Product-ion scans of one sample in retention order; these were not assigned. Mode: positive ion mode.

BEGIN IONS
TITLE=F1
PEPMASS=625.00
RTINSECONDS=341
208.1127 100
226.1598 22
228.1744 19
160.0759 18
209.1161 16
193.0886 16
222.1279 11
265.1096 10
207.0661 10
210.1287 10
165.0697 9
240.1753 9
618.4562 8
114.0920 8
207.1042 7
244.2068 7
242.1908 6
192.0802 6
199.1358 6
475.1590 6
381.1529 6
117.0591 6
230.1909 6
152.0615 6
479.1536 6
235.1323 5
560.3079 5
475.2525 5
252.1753 5
212.1421 5
452.3143 5
130.0655 5
227.1655 5
194.0950 5
238.1597 4
145.0546 4
END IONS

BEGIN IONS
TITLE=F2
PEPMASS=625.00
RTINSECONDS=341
208.1125 100
226.1595 42
160.0761 38
228.1740 36
618.4560 23
240.1752 22
207.0661 21
114.0924 19
209.1169 18
210.1293 17
199.1362 16
193.0890 16
265.1082 13
244.2059 13
242.1906 13
117.0583 12
235.1314 12
230.1903 11
222.1284 11
479.1542 11
130.0650 11
238.1594 11
381.1526 10
165.0700 10
252.1752 10
91.0544 9
475.1593 9
469.1111 8
207.1041 8
115.0545 8
135.0809 8
227.1643 8
184.0739 8
619.4595 8
152.0614 8
212.1443 8
END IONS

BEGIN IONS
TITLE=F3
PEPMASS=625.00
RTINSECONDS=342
208.1125 100
160.0764 88
226.1595 88
240.1751 68
228.1738 64
618.4568 52
207.0664 41
114.0925 39
235.1316 32
244.2063 29
199.1360 29
210.1290 28
117.0585 28
469.1109 27
238.1587 27
230.1912 25
242.1906 24
130.0647 23
91.0548 22
265.1067 21
479.1533 21
184.0747 19
252.1763 19
209.1173 19
145.0531 18
257.1017 18
115.0548 18
237.0768 17
128.0520 17
227.1652 17
175.1190 17
135.0809 17
287.1755 16
149.0244 16
224.1436 16
193.0879 15
END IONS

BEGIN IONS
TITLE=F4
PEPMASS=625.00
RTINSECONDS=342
160.0764 100
240.1755 97
226.1598 81
208.1125 54
207.0667 44
228.1736 44
114.0925 41
618.4559 38
117.0590 37
469.1117 35
244.2064 35
210.1295 35
130.0644 29
238.1596 26
242.1909 24
230.1913 22
235.1311 21
237.0777 21
265.1076 21
479.1542 20
145.0532 20
129.0639 20
135.0816 19
91.0547 19
252.1758 19
257.1043 19
224.1437 18
115.0546 18
241.1777 18
351.1799 18
175.1179 18
184.0739 18
227.1659 17
146.0614 17
149.0245 17
225.1524 16
END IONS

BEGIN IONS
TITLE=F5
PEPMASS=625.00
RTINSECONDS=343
240.1753 100
160.0763 99
226.1593 60
117.0585 41
207.0668 37
114.0925 36
244.2060 34
210.1307 32
208.1129 32
238.1598 27
469.1119 27
130.0652 27
242.1910 26
228.1742 22
230.1910 20
145.0526 20
237.0765 19
479.1525 19
128.0512 19
241.1790 18
618.4559 18
351.1779 18
91.0547 18
257.1035 18
184.0737 17
252.1754 17
135.0815 16
196.1118 16
225.1509 16
146.0608 16
265.1069 16
235.1307 15
256.2067 15
115.0551 15
224.1440 14
175.1182 14
END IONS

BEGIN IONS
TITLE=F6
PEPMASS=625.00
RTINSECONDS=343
160.0764 100
240.1753 96
226.1600 53
117.0587 38
207.0662 36
244.2069 35
210.1303 34
114.0924 33
238.1599 28
130.0655 27
242.1911 26
145.0528 23
230.1911 22
208.1125 21
276.1021 20
128.0522 19
257.1045 19
577.3942 18
241.1781 18
196.1124 18
256.2068 18
123.0808 16
115.0547 16
135.0811 16
211.1358 16
479.1550 16
91.0543 15
184.0736 15
351.1792 14
175.1179 14
228.1746 14
146.0602 14
369.1185 14
252.1742 13
469.1109 13
167.0683 13
END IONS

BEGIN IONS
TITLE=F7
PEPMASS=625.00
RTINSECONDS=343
240.1753 100
160.0761 92
226.1593 46
207.0662 38
210.1298 37
244.2065 35
114.0922 34
276.1030 30
117.0588 30
230.1907 27
130.0651 24
242.1906 23
238.1588 22
577.3945 22
241.1771 19
252.1758 19
123.0810 19
256.2065 19
257.1063 19
145.0538 18
175.1182 18
211.1356 18
479.1554 17
135.0811 17
196.1127 16
91.0543 16
184.0736 15
208.1119 15
115.0547 15
128.0508 15
265.1081 14
214.1587 13
167.0693 13
435.1564 13
369.1191 13
224.1438 13
END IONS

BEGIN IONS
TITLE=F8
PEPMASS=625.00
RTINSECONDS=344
240.1757 100
160.0762 79
226.1597 40
210.1295 36
114.0923 36
244.2069 36
207.0660 36
276.1029 35
230.1907 27
123.0815 24
252.1756 24
117.0593 23
577.3955 23
242.1909 22
256.2061 22
130.0651 20
184.0739 20
238.1595 19
91.0546 19
175.1188 19
257.1046 18
208.1132 18
185.1207 17
228.1753 16
211.1352 16
241.1782 16
115.0548 16
135.0810 16
145.0525 15
196.1126 15
265.1077 14
369.1192 14
214.1591 14
258.1045 14
479.1536 14
521.1649 13
END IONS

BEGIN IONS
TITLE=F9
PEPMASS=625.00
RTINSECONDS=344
240.1754 100
160.0762 75
207.0664 40
210.1297 39
276.1022 39
358.1356 38
244.2063 37
226.1594 37
114.0920 36
252.1756 35
230.1907 30
228.1716 27
256.2057 25
123.0815 23
130.0645 23
242.1901 22
117.0598 22
577.3945 21
185.1202 21
425.2504 21
91.0547 20
128.0567 20
175.1188 20
184.0738 19
135.0815 19
257.1057 18
582.3227 18
521.1636 17
241.1777 17
115.0547 16
315.1783 15
369.1188 15
258.1012 14
343.1232 14
208.1114 14
265.1084 14
END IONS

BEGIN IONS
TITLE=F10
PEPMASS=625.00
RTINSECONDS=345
240.1755 100
160.0761 75
358.1348 71
207.0664 43
228.1732 42
210.1301 41
252.1757 40
226.1596 39
425.2517 39
244.2068 39
114.0921 38
582.3218 32
276.1021 29
256.2067 27
343.1231 25
130.0647 24
175.1184 24
359.1379 22
230.1908 22
184.0740 21
123.0811 21
242.1900 20
91.0547 20
185.1207 20
117.0598 19
258.1047 19
149.0244 19
577.3945 19
428.1344 19
257.1045 18
135.0809 18
115.0550 18
241.1794 18
521.1656 17
387.1376 17
618.4563 17
END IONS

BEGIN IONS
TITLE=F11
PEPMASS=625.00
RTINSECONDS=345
240.1757 100
358.1343 88
160.0762 73
425.2513 51
210.1293 47
226.1594 46
228.1727 43
207.0665 41
252.1757 37
114.0927 37
244.2061 34
343.1229 30
582.3201 29
618.4566 28
359.1389 28
428.1353 27
256.2063 25
149.0241 21
175.1184 21
387.1379 21
232.2071 20
91.0545 19
117.0602 19
224.1433 19
130.0659 19
241.1784 18
135.0814 18
185.1210 18
257.1053 18
315.1797 18
211.1352 17
273.1026 17
230.1902 17
242.1915 17
184.0746 17
281.1729 17
END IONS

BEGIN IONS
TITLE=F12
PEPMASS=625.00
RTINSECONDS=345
240.1754 100
160.0761 78
358.1346 71
226.1595 61
425.2508 60
210.1297 54
618.4570 39
228.1733 39
114.0926 37
252.1756 36
244.2066 35
207.0664 34
343.1251 27
224.1437 27
256.2066 24
211.1357 23
428.1346 23
149.0238 23
582.3192 23
281.1728 22
130.0650 21
359.1380 21
315.1792 20
241.1785 20
232.2066 19
91.0551 19
257.1049 19
225.1509 18
387.1371 18
273.1039 18
135.0811 17
238.1600 17
175.1181 16
230.1914 16
208.1127 16
185.1208 16
END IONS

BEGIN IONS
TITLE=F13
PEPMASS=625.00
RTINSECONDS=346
240.1755 100
160.0762 81
226.1597 57
210.1290 52
618.4567 42
425.2514 41
224.1438 34
244.2063 34
207.0660 33
114.0922 32
252.1754 32
228.1738 31
358.1334 27
315.1789 23
130.0656 21
211.1350 21
256.2065 20
281.1728 20
219.0946 20
225.1497 20
208.1125 19
241.1783 19
117.0595 19
238.1595 18
196.1121 17
149.0239 17
257.1055 17
209.1184 17
230.1907 16
145.0529 16
271.0878 15
91.0544 15
184.0740 15
135.0811 14
181.0878 14
180.0817 14
END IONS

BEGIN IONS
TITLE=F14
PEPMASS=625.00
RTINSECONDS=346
240.1753 100
160.0761 85
226.1590 48
210.1299 47
224.1441 35
114.0921 34
244.2064 34
207.0657 33
252.1752 32
228.1732 28
315.1782 26
618.4571 26
425.2512 22
256.2067 21
130.0635 21
211.1347 20
271.0885 20
117.0584 19
241.1789 19
225.1508 19
208.1114 18
145.0532 18
229.0483 17
196.1122 17
180.0812 17
181.0880 17
238.1592 16
135.0806 16
219.0918 16
209.1187 16
230.1908 16
257.1053 15
149.0238 15
184.0745 15
91.0545 15
423.1349 14
END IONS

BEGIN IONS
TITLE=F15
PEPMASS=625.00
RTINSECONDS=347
240.1755 100
160.0760 88
226.1597 46
244.2065 44
210.1291 40
207.0661 39
228.1729 33
114.0919 33
224.1434 33
315.1774 31
252.1753 31
271.0878 27
256.2063 24
208.1136 22
413.1223 22
229.0478 22
238.1588 21
130.0647 21
117.0588 21
211.1350 19
225.1504 19
145.0534 19
241.1786 18
435.1278 18
618.4554 17
135.0815 17
230.1910 17
196.1128 17
91.0545 17
209.1187 17
115.0543 17
180.0812 16
181.0882 16
345.0938 16
479.2248 16
149.0241 16
END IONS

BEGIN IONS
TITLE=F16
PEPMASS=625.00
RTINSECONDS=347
160.0763 100
240.1754 97
244.2064 62
226.1596 55
207.0663 44
114.0922 43
315.1787 39
238.1602 38
224.1437 38
210.1293 37
252.1758 37
228.1733 32
271.0876 30
229.0482 28
413.1227 28
208.1128 28
256.2061 25
435.1292 25
117.0591 24
91.0545 23
209.1193 23
130.0650 22
115.0549 21
196.1118 20
230.1910 20
184.0753 20
135.0812 20
145.0537 19
211.1361 19
241.1790 19
225.1505 19
175.1189 18
105.0338 18
185.1203 18
167.0724 18
149.0245 18
END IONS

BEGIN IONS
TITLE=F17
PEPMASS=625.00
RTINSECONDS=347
160.0763 100
240.1752 91
244.2065 83
226.1590 60
238.1597 54
207.0665 53
114.0922 45
315.1783 44
208.1124 41
224.1434 40
210.1290 38
252.1752 37
228.1729 37
256.2063 31
209.1191 31
222.1284 26
91.0546 26
229.0480 26
130.0652 25
413.1216 25
135.0817 24
271.0882 23
196.1126 23
184.0746 23
435.1279 23
115.0550 22
230.1907 22
452.3121 21
225.1512 20
174.0553 20
185.1203 20
105.0340 19
175.1179 19
242.1905 19
117.0582 18
257.1059 17
END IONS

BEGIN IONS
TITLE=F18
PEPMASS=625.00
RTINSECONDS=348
160.0762 100
244.2064 97
240.1760 93
222.1279 86
226.1598 68
238.1594 61
114.0919 49
207.0658 44
315.1786 44
228.1728 44
208.1117 42
224.1429 41
210.1295 39
256.2062 37
252.1752 32
209.1190 31
223.1322 29
130.0638 29
519.2769 28
91.0548 25
174.0550 25
115.0546 24
184.0748 24
117.0589 24
607.2372 22
225.1504 22
135.0808 22
196.1113 21
230.1916 21
242.1897 21
221.1251 20
227.1685 20
175.1180 20
430.2406 20
185.1203 20
303.2064 20
END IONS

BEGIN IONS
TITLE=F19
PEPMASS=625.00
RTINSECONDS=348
222.1281 100
240.1752 49
244.2061 41
160.0761 40
226.1592 27
223.1319 24
228.1739 23
114.0921 21
238.1597 20
210.1295 18
207.0655 17
224.1420 17
207.1046 17
256.2069 16
430.2413 16
303.2072 15
174.0559 15
221.1262 15
208.1117 14
315.1771 13
252.1749 13
519.2769 12
130.0651 11
241.1788 11
209.1197 11
135.0817 10
225.1507 10
91.0545 10
117.0587 9
184.1128 9
607.2369 9
175.1190 9
242.1904 9
196.1119 9
184.0744 8
115.0546 8
END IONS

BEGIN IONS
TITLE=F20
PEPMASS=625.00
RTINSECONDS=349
222.1281 100
240.1754 35
160.0761 23
244.2064 22
223.1324 22
207.1045 16
303.2076 13
221.1262 13
228.1738 12
226.1590 12
114.0926 12
210.1288 11
430.2416 11
207.0657 9
174.0549 9
256.2064 9
224.1423 9
252.1754 8
238.1599 8
225.1511 7
241.1787 7
130.0652 7
208.1105 7
135.0806 6
315.1785 6
206.0965 6
165.0705 6
117.0588 6
242.1893 6
91.0545 5
513.1381 5
175.1181 5
196.1133 5
184.0744 5
604.3337 5
115.0553 5
END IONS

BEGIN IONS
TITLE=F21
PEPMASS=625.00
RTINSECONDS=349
222.1282 100
240.1753 29
223.1322 21
160.0761 20
244.2066 17
207.1043 14
303.2077 10
221.1258 10
174.0558 9
228.1728 8
210.1288 8
114.0920 8
252.1751 8
207.0658 7
430.2426 7
256.2059 6
226.1583 6
513.1378 6
241.1783 6
206.0966 6
224.1403 5
225.1506 5
130.0631 5
135.0808 5
604.3348 5
165.0698 5
117.0588 5
208.1116 5
196.1117 4
238.1593 4
175.1182 4
242.1905 4
145.0540 4
195.1024 4
91.0543 4
123.0810 4
END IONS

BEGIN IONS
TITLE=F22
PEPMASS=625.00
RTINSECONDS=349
222.1286 100
240.1759 34
160.0766 27
244.2068 24
223.1324 21
207.1044 15
114.0924 10
221.1249 10
252.1756 10
210.1293 9
303.2078 9
228.1725 9
513.1382 9
174.0558 9
256.2063 8
207.0655 8
241.1783 7
145.0541 6
135.0813 6
206.0966 6
604.3350 6
224.1407 6
226.1591 6
117.0592 6
196.1111 5
225.1517 5
130.0646 5
165.0701 5
238.1605 5
230.1909 5
208.1108 5
294.1712 5
242.1904 5
541.2176 5
91.0547 5
430.2435 4
END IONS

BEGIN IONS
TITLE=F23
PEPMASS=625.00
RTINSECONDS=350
222.1286 100
240.1752 57
244.2064 41
160.0761 40
223.1327 20
228.1743 18
210.1295 17
513.1378 15
252.1757 14
207.1042 14
114.0924 14
207.0659 13
256.2061 11
246.2426 11
135.0813 11
241.1781 11
294.1716 10
196.1113 10
174.0556 9
221.1260 9
224.1423 9
117.0593 9
230.1906 8
303.2079 8
541.2158 8
226.1591 8
145.0535 8
238.1598 8
199.1364 8
245.2096 8
242.1904 8
206.0964 8
130.0656 7
91.0546 7
225.1517 7
229.0489 7
END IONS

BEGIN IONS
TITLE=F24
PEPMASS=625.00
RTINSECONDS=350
240.1754 100
222.1285 71
244.2066 63
160.0763 51
228.1747 40
246.2430 34
210.1293 29
207.0663 23
114.0924 22
199.1364 21
252.1758 20
256.2067 19
241.1788 19
513.1372 18
226.1594 18
377.1308 17
223.1319 16
238.1599 15
229.0485 15
196.1108 14
135.0812 14
224.1431 13
294.1719 13
230.1908 13
117.0590 12
207.1046 12
225.1515 11
145.0543 11
242.1909 11
130.0652 11
91.0548 11
541.2163 11
149.0243 10
174.0556 10
245.2094 10
435.1271 10
END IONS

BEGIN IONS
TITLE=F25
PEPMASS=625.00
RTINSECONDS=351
240.1754 100
228.1747 67
244.2061 56
160.0761 47
246.2428 44
199.1362 35
222.1282 34
210.1298 28
207.0656 24
377.1302 24
226.1583 24
114.0923 22
256.2065 20
238.1593 19
252.1750 19
241.1779 18
184.1125 18
221.0752 17
229.0481 16
224.1433 16
293.1717 15
225.1510 15
435.1263 14
196.1113 14
135.0813 13
242.1903 13
130.0656 13
229.1784 13
230.1896 13
149.0244 12
117.0589 12
425.1789 12
177.0496 11
513.1371 11
245.2079 11
294.1722 10
END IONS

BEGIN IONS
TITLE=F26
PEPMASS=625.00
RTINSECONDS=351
228.1750 100
240.1756 75
199.1360 48
244.2066 43
160.0762 39
246.2429 31
221.0753 25
184.1125 25
226.1590 24
210.1301 22
207.0663 22
256.2067 21
229.1785 21
114.0922 20
238.1594 20
377.1296 19
252.1754 17
293.1718 16
425.1779 16
177.0498 16
241.1792 15
222.1283 15
213.1528 14
225.1515 14
229.0488 13
230.1898 12
224.1429 12
117.0587 12
196.1112 11
242.1905 11
135.0816 11
309.1679 11
200.1404 10
435.1269 10
130.0656 10
150.0393 10
END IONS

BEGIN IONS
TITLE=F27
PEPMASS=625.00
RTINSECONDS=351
228.1752 100
199.1360 47
240.1756 29
160.0763 24
244.2065 21
229.1783 21
184.1125 21
213.1516 17
221.0754 15
226.1593 12
177.0494 11
238.1598 11
207.0660 11
114.0922 10
252.1759 10
256.2062 10
230.1896 10
200.1402 10
246.2431 9
293.1729 9
425.1790 9
210.1292 8
377.1312 7
309.1671 7
185.1184 7
242.1904 6
130.0651 6
117.0591 6
224.1436 6
198.1284 6
241.1777 5
135.0810 5
149.0240 5
229.0487 5
150.0368 5
196.1120 5
END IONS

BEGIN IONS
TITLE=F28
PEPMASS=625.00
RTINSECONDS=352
228.1753 100
199.1361 48
229.1784 20
184.1129 20
213.1517 19
160.0762 15
240.1755 12
244.2064 12
200.1401 9
230.1893 8
221.0755 8
185.1184 6
198.1284 6
238.1595 6
256.2072 6
207.0667 6
114.0920 5
226.1591 5
177.0489 5
210.1288 5
252.1759 5
214.1565 4
293.1727 4
117.0590 4
128.0592 4
309.1685 4
170.0968 3
149.0241 3
168.0805 3
425.1795 3
242.1907 3
145.0535 3
130.0644 3
388.1458 3
167.0729 3
171.1035 3
END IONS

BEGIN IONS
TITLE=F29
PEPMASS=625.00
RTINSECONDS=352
228.1755 100
199.1360 49
213.1516 20
229.1787 20
184.1125 20
160.0764 13
240.1754 9
200.1401 9
244.2069 8
230.1894 7
198.1284 7
185.1187 6
207.0661 4
256.2063 4
238.1596 4
210.1289 4
168.0808 4
214.1556 4
221.0753 4
128.0578 4
114.0924 4
222.1283 3
117.0588 3
252.1753 3
170.0964 3
226.1592 3
130.0648 3
245.1084 3
145.0527 3
167.0735 3
257.1058 3
177.0492 3
242.1897 2
169.0859 2
171.1033 2
149.0241 2
END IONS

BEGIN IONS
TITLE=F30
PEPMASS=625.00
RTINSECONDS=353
228.1755 100
199.1362 48
213.1518 20
184.1128 19
229.1786 18
160.0762 15
240.1754 12
200.1402 8
198.1283 8
244.2066 8
230.1889 7
185.1191 6
210.1300 5
222.1286 5
114.0926 4
245.1083 4
117.0587 4
214.1556 4
256.2068 4
207.0662 4
238.1594 4
168.0808 3
170.0965 3
145.0534 3
257.1066 3
128.0605 3
242.1910 3
130.0648 3
252.1752 3
167.0734 3
149.0239 2
171.1037 2
241.1780 2
169.0868 2
115.0545 2
246.1303 2
END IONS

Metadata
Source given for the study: cover crops
Material: root exudate
Method: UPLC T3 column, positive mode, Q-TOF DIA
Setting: hydroponic
Title: CoverCrop RootExudates LCMS/MS DIA
